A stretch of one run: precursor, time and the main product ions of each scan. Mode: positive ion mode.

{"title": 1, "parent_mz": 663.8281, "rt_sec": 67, "m_z": [237.990,321.867,338.085,340.084,377.054,411.091,466.959,495.128,496.162,549.021,551.280,552.218,552.355,552.804,598.209,599.991,607.317,607.646,608.365,608.781,608.936,609.616,616.914,618.991,638.960,654.181], "rel": [6,5,3,5,4,3,3,32,14,2,100,20,6,6,3,3,92,7,14,9,7,2,4,2,2,7]}

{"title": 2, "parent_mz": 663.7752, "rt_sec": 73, "m_z": [381.146,399.680,439.928,451.897,462.897,478.835,495.005,495.351,496.115,542.615,550.228,551.203,551.863,552.145,552.744,562.022,575.491,599.652,607.310,608.268,616.147,625.085,626.305,643.897,646.209], "rel": [4,2,3,5,2,4,19,3,15,2,10,100,8,26,6,3,5,2,86,31,5,10,5,3,3]}

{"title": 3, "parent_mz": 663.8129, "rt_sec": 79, "m_z": [235.897,334.111,336.897,495.155,496.200,524.965,549.124,549.306,551.235,552.179,555.272,560.585,571.773,580.741,587.210,607.371,608.303,612.585,627.060,646.272,661.817], "rel": [2,10,2,7,40,6,5,5,100,30,2,2,2,4,2,73,44,2,9,5,3]}

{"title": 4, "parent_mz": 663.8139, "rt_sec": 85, "m_z": [334.005,336.053,340.982,439.991,495.061,496.071,541.150,549.210,551.220,552.216,552.742,607.252,607.471,608.239,608.394,616.834,626.897,628.222,646.740,647.836,657.490], "rel": [4,4,5,4,17,9,3,8,100,29,4,75,17,32,6,3,3,5,5,4,4]}

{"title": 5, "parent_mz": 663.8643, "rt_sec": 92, "m_z": [211.834,333.990,408.116,419.023,431.959,448.947,495.104,496.028,496.167,497.181,534.053,551.268,551.467,551.672,552.227,553.876,554.088,584.119,588.022,607.309,608.233,608.451,615.870,617.932,643.897,649.429,654.338,660.086], "rel": [3,2,4,7,2,7,35,14,10,3,3,100,11,2,43,3,10,4,3,90,29,23,7,4,3,6,5,4]}

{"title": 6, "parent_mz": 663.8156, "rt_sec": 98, "m_z": [334.084,495.044,495.235,495.983,496.192,510.960,551.193,552.210,553.147,566.272,606.937,607.306,608.383,609.710,644.293], "rel": [3,16,3,6,8,3,36,15,2,3,3,100,11,3,7]}

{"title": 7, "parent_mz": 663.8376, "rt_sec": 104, "m_z": [237.959,246.053,333.914,340.053,377.772,442.897,448.930,491.349,495.162,496.000,496.329,530.365,549.303,551.222,551.515,551.720,552.203,555.273,594.497,607.338,608.304,608.463,627.366,628.678,638.273,644.678,646.147,647.272], "rel": [5,5,16,3,3,5,5,6,63,7,4,3,4,89,9,5,15,10,13,100,10,7,3,4,9,5,6,4]}

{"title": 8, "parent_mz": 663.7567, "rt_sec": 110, "m_z": [200.959,334.022,366.898,394.928,396.053,398.463,439.241,440.116,495.160,496.190,551.168,551.405,552.153,555.898,562.084,600.522,607.347,608.300,608.747,616.147,623.241,625.022], "rel": [5,5,2,2,2,3,4,4,27,13,61,4,12,3,2,3,100,18,2,4,4,9]}

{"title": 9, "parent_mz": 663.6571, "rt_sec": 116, "m_z": [311.053,313.990,331.995,332.959,334.008,338.925,417.804,437.856,449.021,494.116,494.859,495.154,496.154,523.211,535.742,551.171,552.208,561.022,564.055,606.805,607.358,608.425,614.929,615.914,618.253,626.901,629.810,645.209], "rel": [5,3,5,3,5,5,3,6,3,3,5,21,20,7,6,100,17,5,10,7,76,33,5,4,5,3,4,3]}

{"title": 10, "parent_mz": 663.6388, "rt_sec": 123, "m_z": [333.890,334.126,335.022,336.072,336.928,347.991,404.303,495.139,496.089,512.617,526.022,543.463,551.202,552.162,553.680,565.648,600.022,607.365,607.827,608.314,625.271,628.116,629.041,636.807,644.428,645.546,646.303,647.303], "rel": [3,2,3,10,2,4,5,47,35,4,3,4,71,52,22,8,7,100,8,22,3,3,8,8,4,6,3,3]}

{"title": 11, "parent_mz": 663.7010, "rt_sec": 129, "m_z": [333.988,346.022,351.866,429.678,449.178,475.962,495.103,495.470,496.090,520.834,551.285,552.110,552.284,557.952,559.115,590.086,607.353,608.340,608.483,618.684,623.335,625.147,626.209,628.366,631.710,660.742,661.303], "rel": [3,3,3,3,4,3,23,2,8,3,100,22,6,11,4,4,67,17,4,5,3,3,4,8,2,4,5]}

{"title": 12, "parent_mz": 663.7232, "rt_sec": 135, "m_z": [217.897,229.928,331.928,337.928,411.679,441.864,450.089,473.678,477.834,494.834,495.227,496.089,520.053,551.232,552.223,554.792,598.147,607.316,608.288,608.597,617.290,624.238,635.115,644.245,645.398,646.143], "rel": [5,4,4,3,7,3,5,5,2,4,30,16,3,100,24,5,4,84,49,3,4,4,3,3,2,9]}

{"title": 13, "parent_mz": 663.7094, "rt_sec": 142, "m_z": [381.897,394.991,431.958,433.772,492.998,495.192,496.162,527.992,549.217,551.284,552.056,552.280,552.405,560.991,566.053,598.270,606.272,607.354,607.829,608.301,616.122,617.303,618.772,623.336,644.458,644.959,646.335,647.335], "rel": [3,5,2,3,3,18,35,2,7,77,11,6,5,2,8,2,2,100,17,17,5,6,3,5,2,3,4,6]}

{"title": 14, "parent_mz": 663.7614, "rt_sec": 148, "m_z": [266.981,334.178,405.461,432.898,439.053,452.040,454.022,495.203,496.191,497.116,520.209,522.634,525.209,530.162,551.212,551.441,552.272,552.596,555.022,599.938,604.960,607.283,608.302,619.522,634.023,640.811,643.679,643.964], "rel": [6,3,3,3,3,4,3,31,10,5,3,9,4,3,39,2,19,5,3,2,3,100,13,2,10,5,3,4]}

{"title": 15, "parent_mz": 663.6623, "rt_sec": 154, "m_z": [211.928,342.147,365.835,382.022,412.678,494.940,495.286,495.971,496.217,525.022,538.053,549.304,551.232,551.496,552.264,599.697,600.087,607.286,608.390,628.273,641.397,644.272,645.459], "rel": [5,3,3,5,3,14,9,9,16,5,4,6,100,25,34,4,2,98,31,2,15,5,6]}

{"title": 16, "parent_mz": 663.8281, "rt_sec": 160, "m_z": [330.242,333.928,384.053,386.897,494.305,495.125,496.115,549.429,551.216,552.162,555.835,559.741,587.741,601.147,607.327,608.219,608.351,616.810,617.365,617.741,618.366,621.084,627.834,629.304,643.771,654.770], "rel": [3,2,2,4,5,13,21,4,88,39,5,11,7,3,100,29,9,3,2,5,3,4,2,5,2,8]}

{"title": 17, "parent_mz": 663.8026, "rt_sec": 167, "m_z": [311.057,320.960,379.981,428.679,440.022,454.555,495.154,496.162,498.084,551.196,552.189,553.522,562.866,588.178,606.562,607.344,608.315,616.492,618.053,622.211,631.932,644.958,645.244,655.927], "rel": [4,2,3,2,5,5,45,15,4,100,14,3,6,3,6,97,26,8,4,2,3,2,4,3]}

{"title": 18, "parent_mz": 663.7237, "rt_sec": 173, "m_z": [313.022,333.973,335.803,355.897,418.897,472.992,482.586,495.127,496.136,514.115,549.140,551.184,551.329,551.676,552.205,552.959,594.178,598.026,605.333,607.333,608.306,608.569,617.005,625.494,626.021,627.991,647.334,661.429], "rel": [7,8,5,7,8,5,3,28,11,7,23,100,36,3,29,4,3,8,3,72,25,5,4,6,4,8,6,3]}

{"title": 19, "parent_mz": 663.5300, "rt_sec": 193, "m_z": [290.865,405.865,445.959,473.959,480.835,495.099,496.122,501.366,544.812,550.022,551.198,551.636,551.970,552.231,553.336,560.116,588.835,593.241,607.259,607.539,607.656,608.281,608.659,615.773,616.123,618.210,642.807,647.134], "rel": [4,7,3,3,5,26,35,3,4,3,78,14,5,39,3,6,3,8,100,22,4,21,5,10,3,8,7,10]}

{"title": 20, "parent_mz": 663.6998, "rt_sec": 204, "m_z": [295.053,336.084,451.495,452.681,495.019,495.130,496.064,496.272,534.120,545.711,549.209,551.232,552.066,552.330,555.062,563.053,589.772,596.646,602.835,607.308,607.514,608.219,608.452,613.926,615.929,624.085,626.928,662.053], "rel": [4,6,3,5,18,4,18,7,3,9,6,79,16,9,4,6,7,4,5,100,5,14,18,8,5,4,5,5]}

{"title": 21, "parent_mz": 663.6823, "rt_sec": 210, "m_z": [256.023,288.834,359.876,381.184,421.085,449.053,449.911,495.161,495.866,496.207,535.834,551.252,552.227,556.335,589.522,607.313,607.844,608.306,608.477,615.684,618.183,625.980,628.177,635.664,643.679,644.929,646.147,647.334], "rel": [4,3,6,3,4,3,4,29,5,17,4,51,40,5,13,100,4,11,3,5,4,3,5,5,4,6,6,5]}

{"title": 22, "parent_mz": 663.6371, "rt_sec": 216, "m_z": [286.053,310.022,335.866,336.118,430.834,493.679,495.091,495.419,496.184,510.022,535.053,551.320,552.215,584.283,589.053,589.279,600.116,604.334,606.552,607.314,607.674,607.806,608.370,616.979,623.407,643.146,645.803,646.330], "rel": [4,9,4,9,4,5,60,9,12,5,4,73,49,3,5,5,6,4,4,100,7,6,18,11,4,4,4,11]}

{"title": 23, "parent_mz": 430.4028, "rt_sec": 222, "m_z": [159.176,167.990,171.022,179.053,194.138,195.928,203.959,207.049,215.991,233.909,245.897,246.212,266.976,267.120,272.053,273.991,275.116,288.898,309.992,375.116,383.147,385.678,401.900,402.308,403.213,412.369,413.143,422.907], "rel": [47,39,48,46,53,29,58,59,34,68,37,51,66,47,64,39,62,34,53,53,54,37,64,26,26,47,42,100]}

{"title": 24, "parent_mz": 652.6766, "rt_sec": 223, "m_z": [215.897,244.031,244.914,334.084,354.078,359.273,380.865,381.151,408.679,409.055,421.898,422.990,434.804,440.102,440.741,441.020,441.372,468.034,520.428,551.960,554.898,561.647,610.494,614.896,616.678,632.947,634.177,635.060], "rel": [11,54,18,11,8,12,5,7,12,13,12,6,7,100,8,17,7,9,5,5,8,7,7,5,15,8,5,24]}

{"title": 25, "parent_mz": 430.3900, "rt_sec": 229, "m_z": [193.045,225.991,233.958,237.209,239.927,254.834,303.022,309.913,310.856,330.959,343.926,384.116,399.147,412.112,428.210], "rel": [2,58,16,90,20,23,42,100,5,56,15,57,48,7,12]}

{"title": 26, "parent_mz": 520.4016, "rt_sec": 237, "m_z": [190.008,206.928,221.959,277.771,289.861,328.959,398.740,402.928,419.959,420.776,427.741,444.046,446.178,455.708,459.114,473.053,486.083,500.260,500.867,502.095,502.317,502.839,503.074,503.331,504.184,505.959], "rel": [17,12,13,6,3,21,3,8,11,6,16,14,6,3,4,8,5,20,15,9,4,6,100,30,42,9]}

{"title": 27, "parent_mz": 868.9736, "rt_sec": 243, "m_z": [414.118,470.147,612.959,620.585,628.178,657.678,663.209,691.741,700.897,720.423,722.389,722.588,722.739,723.362,723.960,724.646,725.084,747.179,773.897,778.834,806.428,820.918,822.132,823.034,826.647,832.241,851.608,866.396], "rel": [36,12,25,15,9,17,13,15,17,10,100,23,9,74,9,11,18,15,16,10,18,14,11,11,12,27,11,15]}

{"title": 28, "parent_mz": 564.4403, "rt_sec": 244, "m_z": [193.898,195.053,209.022,220.772,254.991,269.710,304.053,308.210,308.936,322.022,328.273,358.116,388.928,404.803,410.928,435.140,446.096,453.240,459.115,479.491,484.991,488.084,508.409,544.933,547.163,548.244,549.874,562.701], "rel": [11,17,7,14,5,16,4,10,5,34,18,7,5,5,11,15,7,5,4,8,7,11,4,12,100,33,7,6]}

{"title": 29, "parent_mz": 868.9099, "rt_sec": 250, "m_z": [245.960,396.143,399.178,412.022,414.024,623.085,691.304,698.084,720.302,720.496,722.388,722.834,723.369,723.792,739.397,743.928,769.771,803.148,812.725,815.775,821.051,824.428,827.086,832.494,837.397,851.493,866.594,867.387], "rel": [6,19,14,16,30,11,8,6,12,10,100,13,29,9,7,18,5,11,15,10,11,5,12,8,5,5,28,5]}

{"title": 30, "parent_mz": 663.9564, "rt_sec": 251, "m_z": [409.803,433.085,449.008,492.085,495.094,496.016,510.928,549.149,550.741,551.143,551.320,551.721,552.024,552.219,572.199,588.928,600.812,607.296,607.450,608.057,608.291,617.307,618.963,623.102,628.188,643.455,645.678,659.557], "rel": [5,7,10,6,27,45,6,4,5,46,30,6,19,18,5,5,4,100,9,7,16,5,10,4,6,10,15,6]}

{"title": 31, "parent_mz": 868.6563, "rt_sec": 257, "m_z": [355.110,380.303,395.209,412.126,414.163,415.227,416.118,478.959,515.021,576.429,704.303,720.468,721.421,722.421,722.667,723.552,742.555,768.024,805.461,810.590,832.212,834.017,848.242,848.479,849.393,849.842,850.334,866.514], "rel": [7,7,6,20,12,4,5,4,4,5,4,44,31,45,8,19,7,6,8,10,6,4,10,19,5,7,6,100]}

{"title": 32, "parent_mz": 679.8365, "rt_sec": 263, "m_z": [209.081,322.054,340.166,435.155,436.177,453.169,548.311,549.315,566.361,567.410,661.462,662.460,663.430], "rel": [4,23,3,26,8,3,43,17,8,4,100,42,6]}

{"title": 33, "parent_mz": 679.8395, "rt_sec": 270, "m_z": [250.808,284.803,302.930,314.053,382.084,384.085,421.803,435.022,435.225,436.142,454.053,463.897,469.058,511.107,529.240,545.023,548.315,579.147,584.991,623.123,659.981,660.145,661.053,661.490,661.843,662.477,663.415,667.710], "rel": [24,22,20,24,22,25,33,45,29,54,19,16,23,21,19,22,100,22,18,22,76,27,67,45,58,79,18,41]}

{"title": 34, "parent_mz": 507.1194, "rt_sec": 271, "m_z": [238.959,264.876,265.958,281.084,315.740,333.928,345.959,347.866,374.771,375.002,379.898,388.021,408.456,449.738,451.985,460.947,464.021,471.209,481.429,485.584,486.239,486.835,487.959,488.849,489.220,490.059], "rel": [37,100,24,16,12,16,14,32,8,3,26,14,2,5,9,37,4,27,26,5,9,18,26,28,44,74]}

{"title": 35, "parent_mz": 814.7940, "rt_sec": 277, "m_z": [457.279,474.182,475.130,493.388,525.053,570.289,585.834,588.119,588.310,589.216,600.803,683.398,701.442,702.484,713.684,734.022,740.960,752.033,766.085,767.845,773.678,788.966,794.272,796.245,796.585,797.650,798.226,798.583], "rel": [53,39,42,30,18,52,34,18,32,33,16,24,64,20,23,18,23,20,17,14,22,14,17,27,100,91,14,47]}

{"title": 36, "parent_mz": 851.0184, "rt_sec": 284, "m_z": [378.160,396.126,397.125,558.181,559.279,592.679,704.386,704.758,705.461,706.322,706.526,804.305,833.335], "rel": [5,18,6,4,3,2,100,4,46,8,4,2,2]}

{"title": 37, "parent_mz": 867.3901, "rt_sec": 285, "m_z": [394.159,396.182,397.175,412.209,413.146,414.183,415.177,576.350,577.354,720.496,721.462,722.418,722.856,723.392,850.514,862.533,863.517,864.534], "rel": [4,10,3,14,4,21,3,10,3,50,22,100,2,34,33,14,7,4]}

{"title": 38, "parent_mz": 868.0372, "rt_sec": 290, "m_z": [396.158,412.123,413.151,414.143,415.179,576.265,577.300,720.458,721.461,722.430,723.407,850.551,851.485,866.510], "rel": [3,21,8,18,3,6,3,59,31,100,32,15,5,42]}

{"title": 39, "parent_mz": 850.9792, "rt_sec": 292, "m_z": [351.115,396.166,398.101,428.865,559.386,567.085,576.054,595.335,601.209,661.147,666.116,690.865,704.304,704.466,704.769,705.479,706.386,722.468,734.491,748.210,778.928,788.273,794.103,803.979,810.553,814.646,830.369,832.835], "rel": [23,38,15,11,10,12,11,9,9,12,22,15,84,44,16,94,100,12,23,34,11,9,11,11,10,10,23,23]}

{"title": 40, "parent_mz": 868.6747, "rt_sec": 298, "m_z": [378.180,379.137,396.161,414.196,415.182,576.347,577.415,722.438,723.385,723.590,724.422,850.439,851.535,866.544], "rel": [9,2,4,24,5,3,2,100,41,6,11,5,4,2]}

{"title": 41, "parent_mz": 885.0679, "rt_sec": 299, "m_z": [354.259,369.152,382.119,383.155,384.172,396.156,397.161,412.175,413.145,414.154,415.127,484.088,704.440,705.423,720.409,722.352,722.521,723.398,738.406,739.440,740.452,810.465,852.543,853.506,866.536,867.514,868.549,882.567], "rel": [3,5,12,4,5,18,6,12,3,13,4,3,43,15,8,7,4,3,18,8,6,4,17,12,100,48,14,11]}

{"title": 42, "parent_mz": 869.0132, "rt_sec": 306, "m_z": [378.209,380.164,396.196,398.203,414.185,415.148,416.197,426.139,576.378,577.339,704.450,705.358,720.510,721.466,722.458,723.453,724.441,850.525,851.520,852.563,866.516,867.504], "rel": [3,10,5,3,26,7,5,2,3,3,4,3,4,4,100,41,30,52,26,8,24,3]}

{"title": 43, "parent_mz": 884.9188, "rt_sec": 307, "m_z": [327.106,368.214,369.091,380.196,381.168,396.130,397.104,412.062,414.174,470.157,704.404,705.339,720.425,722.433,738.492,739.375,740.455,838.469,838.615,839.558,840.513,850.416,852.519,853.403,866.485,867.496,868.512,882.431], "rel": [10,11,9,58,18,98,32,20,15,10,45,16,12,11,24,17,11,50,13,41,9,8,27,12,100,44,10,32]}

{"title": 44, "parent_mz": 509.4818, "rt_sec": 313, "m_z": [226.866,313.022,334.865,355.840,356.035,357.209,375.210,399.897,405.961,407.052,408.008,409.053,421.242,425.834,432.866,434.992,436.714,445.834,453.991,461.740,474.398,478.118,481.772,482.241,489.116,489.408,490.117,491.054], "rel": [35,21,29,36,57,42,18,30,18,33,100,45,60,48,61,41,62,39,32,20,21,62,20,22,44,22,89,43]}

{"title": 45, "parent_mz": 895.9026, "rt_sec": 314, "m_z": [350.929,398.130,398.959,480.773,499.053,558.178,679.303,732.933,748.483,749.433,750.357,751.526,776.397,840.397,848.670,849.962,850.464,850.638,851.550,852.357,857.922,875.306,876.621,877.194,877.505,878.522,878.994,879.427], "rel": [14,12,16,9,9,11,12,16,14,87,29,12,22,10,19,15,100,12,73,44,9,10,40,19,58,98,11,14]}

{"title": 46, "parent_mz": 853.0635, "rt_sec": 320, "m_z": [380.230,398.161,399.188,560.348,561.325,706.455,707.416,708.413], "rel": [4,18,4,4,2,100,42,12]}

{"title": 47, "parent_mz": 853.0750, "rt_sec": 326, "m_z": [380.271,398.171,399.195,560.350,706.454,706.676,707.403,708.427], "rel": [3,25,8,4,100,9,43,11]}

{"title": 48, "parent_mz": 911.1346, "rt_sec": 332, "m_z": [380.198,381.200,398.178,399.164,560.288,704.485,706.471,707.441,708.500,748.488,764.481,764.946,765.467,766.426,850.564,851.512,852.510], "rel": [6,2,59,16,3,3,26,13,2,2,100,2,47,10,24,12,3]}

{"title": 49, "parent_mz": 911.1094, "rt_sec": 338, "m_z": [364.022,398.158,399.136,432.803,599.147,684.119,690.960,706.391,706.567,707.461,708.457,748.319,762.496,764.443,765.463,766.499,776.272,781.542,848.370,850.524,851.524,852.596,864.716,868.306,874.044,890.875,891.189,908.585], "rel": [3,52,21,5,5,4,3,25,4,25,5,3,4,100,52,10,5,4,6,28,12,5,3,5,4,4,4,28]}

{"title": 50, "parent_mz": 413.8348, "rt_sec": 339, "m_z": [126.076,131.135,145.006,147.053,152.008,155.066,157.072,172.993,194.953,206.135,207.076,209.005,222.911,234.095,267.009,268.060,341.155,369.076,380.049,380.953,381.998,382.217,394.106,395.126,396.136,397.129,398.112,412.161], "rel": [7,4,6,6,4,8,8,25,4,13,7,4,4,7,22,5,8,10,8,4,5,5,14,5,20,72,23,100]}

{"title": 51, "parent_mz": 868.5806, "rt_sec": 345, "m_z": [381.172,396.121,398.232,412.179,413.249,414.170,415.199,560.365,574.263,706.375,706.477,707.445,720.445,721.457,722.417,722.631,723.413,808.495,822.488,823.527,833.206,836.466,837.482,838.493,850.507,851.512,852.511,866.515], "rel": [7,8,27,15,8,8,5,7,5,40,5,27,35,31,66,5,36,9,13,7,8,60,23,5,100,57,14,90]}

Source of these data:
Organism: Fungi
MS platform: amaZon X
Preparation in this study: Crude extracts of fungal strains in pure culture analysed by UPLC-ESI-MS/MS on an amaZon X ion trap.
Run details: setting: root endosphere isolate; material: crude extract of pure fungal culture; method: UPLC-ESI-MS/MS, amaZon X
Study: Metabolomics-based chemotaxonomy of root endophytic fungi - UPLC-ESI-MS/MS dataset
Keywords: Endophytes, Fungi
